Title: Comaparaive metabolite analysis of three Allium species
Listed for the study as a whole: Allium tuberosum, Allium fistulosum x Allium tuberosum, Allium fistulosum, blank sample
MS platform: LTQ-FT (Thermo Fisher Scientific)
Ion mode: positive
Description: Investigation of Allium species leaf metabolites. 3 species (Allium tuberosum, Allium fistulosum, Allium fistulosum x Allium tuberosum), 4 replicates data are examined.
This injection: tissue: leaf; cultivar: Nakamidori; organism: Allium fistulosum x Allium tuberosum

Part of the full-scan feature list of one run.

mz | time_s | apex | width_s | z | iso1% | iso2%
593.159 | 2468 | 2.0e4 | 21 | - | - | -
762.493 | 2468 | 1.6e4 | 14 | - | - | -
756.110 | 2470 | 2.6e4 | 135 | - | - | -
869.491 | 2470 | 2.6e4 | 8 | - | - | -
962.793 | 2470 | 2.3e4 | 10 | - | - | -
249.206 | 2472 | 4.0e4 | 96 | - | - | -
1052.509 | 2472 | 2.8e4 | 19 | - | - | -
463.122 | 2472 | 1.8e4 | 16 | - | - | -
539.626 | 2472 | 1.7e4 | 17 | - | - | -
224.012 | 2474 | 5.6e4 | 25 | - | - | -
269.813 | 2474 | 2.0e4 | 16 | - | - | -
811.373 | 2474 | 1.7e4 | 31 | - | - | -
778.540 | 2476 | 6.5e4 | 362 | - | - | -
345.282 | 2476 | 1.5e4 | 12 | - | - | -
315.081 | 2476 | 1.4e4 | 22 | - | - | -
563.056 | 2476 | 1.3e4 | 10 | - | - | -
810.883 | 2478 | 3.6e4 | 48 | - | - | -
480.158 | 2480 | 4.3e4 | 42 | - | - | -
297.082 | 2480 | 3.9e4 | 72 | - | - | -
541.282 | 2480 | 3.8e4 | 42 | - | - | -
812.420 | 2480 | 3.4e4 | 13 | - | - | -
215.850 | 2480 | 1.8e4 | 14 | - | - | -
415.018 | 2480 | 1.5e4 | 64 | - | - | -
469.354 | 2482 | 5.0e4 | 13 | - | - | -
558.921 | 2482 | 1.9e4 | 31 | - | - | -
578.813 | 2482 | 1.5e4 | 21 | - | - | -
224.012 | 2484 | 5.7e4 | 13 | - | - | -
463.142 | 2484 | 1.4e4 | 45 | - | - | -
389.116 | 2486 | 3.3e4 | 44 | - | - | -
264.090 | 2486 | 2.4e4 | 50 | - | - | -
961.795 | 2487 | 2.4e4 | 11 | 1 | 78 | -
811.379 | 2487 | 1.6e4 | 79 | - | - | -
609.240 | 2489 | 1.9e4 | 83 | - | - | -
1057.344 | 2489 | 1.6e4 | 12 | - | - | -
515.322 | 2492 | 8.8e4 | 10 | 1 | 22 | -
1052.509 | 2492 | 2.8e4 | 10 | - | - | -
563.056 | 2492 | 1.5e4 | 14 | - | - | -
224.012 | 2494 | 6.0e4 | 42 | - | - | -
537.141 | 2494 | 1.9e4 | 46 | - | - | -
741.527 | 2497 | 3.7e4 | 59 | - | - | -
558.921 | 2497 | 1.9e4 | 13 | - | - | -
1408.127 | 2497 | 1.6e4 | 32 | - | - | -
320.331 | 2497 | 1.5e4 | 23 | - | - | -
227.983 | 2497 | 1.3e4 | 23 | - | - | -
541.616 | 2497 | 1.3e4 | 15 | - | - | -
266.233 | 2499 | 2.8e4 | 145 | - | - | -
780.556 | 2499 | 1.7e4 | 27 | - | - | -
142.098 | 2501 | 1.8e4 | 22 | - | - | -
236.184 | 2503 | 8.7e4 | 39 | - | - | -
247.572 | 2503 | 3.2e4 | 8 | - | - | -
551.312 | 2503 | 2.6e4 | 13 | - | - | -
480.158 | 2505 | 4.8e4 | 45 | - | - | -
551.426 | 2505 | 1.6e4 | 66 | - | - | -
224.012 | 2507 | 5.7e4 | 11 | - | - | -
317.090 | 2509 | 1.0e5 | 145 | - | - | -
610.296 | 2509 | 3.8e4 | 13 | - | - | -
320.331 | 2509 | 1.7e4 | 11 | - | - | -
215.849 | 2509 | 1.5e4 | 13 | - | - | -
378.039 | 2510 | 4.5e4 | 107 | - | - | -
554.167 | 2510 | 1.6e4 | 21 | - | - | -
541.275 | 2510 | 1.5e4 | 24 | - | - | -
469.354 | 2512 | 6.1e4 | 30 | 1 | 40 | -
810.937 | 2512 | 4.2e4 | 311 | - | - | -
395.069 | 2512 | 2.8e4 | 13 | - | - | -
378.028 | 2512 | 2.6e4 | 32 | - | - | -
810.400 | 2514 | 1.0e5 | 520 | 2 | 81 | -
465.128 | 2514 | 5.8e4 | 147 | - | - | -
309.998 | 2514 | 3.4e4 | 59 | - | - | -
558.586 | 2514 | 2.8e4 | 38 | - | - | -
556.174 | 2514 | 2.5e4 | 26 | - | - | -
810.842 | 2514 | 1.6e4 | 130 | - | - | -
380.024 | 2514 | 1.6e4 | 25 | - | - | -
381.036 | 2516 | 4.6e4 | 66 | - | - | -
338.109 | 2516 | 2.5e4 | 49 | - | - | -
609.312 | 2516 | 2.0e4 | 107 | - | - | -
1056.093 | 2516 | 1.9e4 | 13 | - | - | -
683.090 | 2516 | 1.7e4 | 65 | - | - | -
376.032 | 2518 | 3.6e4 | 101 | - | - | -
607.266 | 2518 | 1.4e4 | 24 | - | - | -
317.096 | 2520 | 1.5e4 | 115 | - | - | -
297.083 | 2522 | 4.1e4 | 42 | - | - | -
318.090 | 2524 | 2.3e4 | 34 | - | - | -
785.591 | 2524 | 1.7e4 | 15 | - | - | -
609.239 | 2526 | 2.0e4 | 15 | - | - | -
1125.686 | 2526 | 1.8e4 | 13 | - | - | -
563.056 | 2526 | 1.5e4 | 19 | - | - | -
359.746 | 2527 | 2.1e4 | 43 | - | - | -
537.142 | 2527 | 2.0e4 | 32 | - | - | -
537.158 | 2527 | 1.6e4 | 32 | - | - | -
308.001 | 2529 | 3.6e4 | 101 | - | - | -
409.031 | 2529 | 3.2e4 | 34 | - | - | -
810.877 | 2529 | 2.9e4 | 29 | - | - | -
1123.644 | 2529 | 1.6e4 | 49 | - | - | -
297.083 | 2531 | 4.5e4 | 17 | - | - | -
359.751 | 2531 | 1.9e4 | 26 | - | - | -
316.089 | 2531 | 1.5e4 | 17 | - | - | -
1057.096 | 2533 | 3.5e4 | 22 | - | - | -
391.114 | 2533 | 1.8e4 | 43 | - | - | -
359.741 | 2533 | 1.7e4 | 13 | - | - | -
810.435 | 2535 | 5.1e4 | 71 | - | - | -
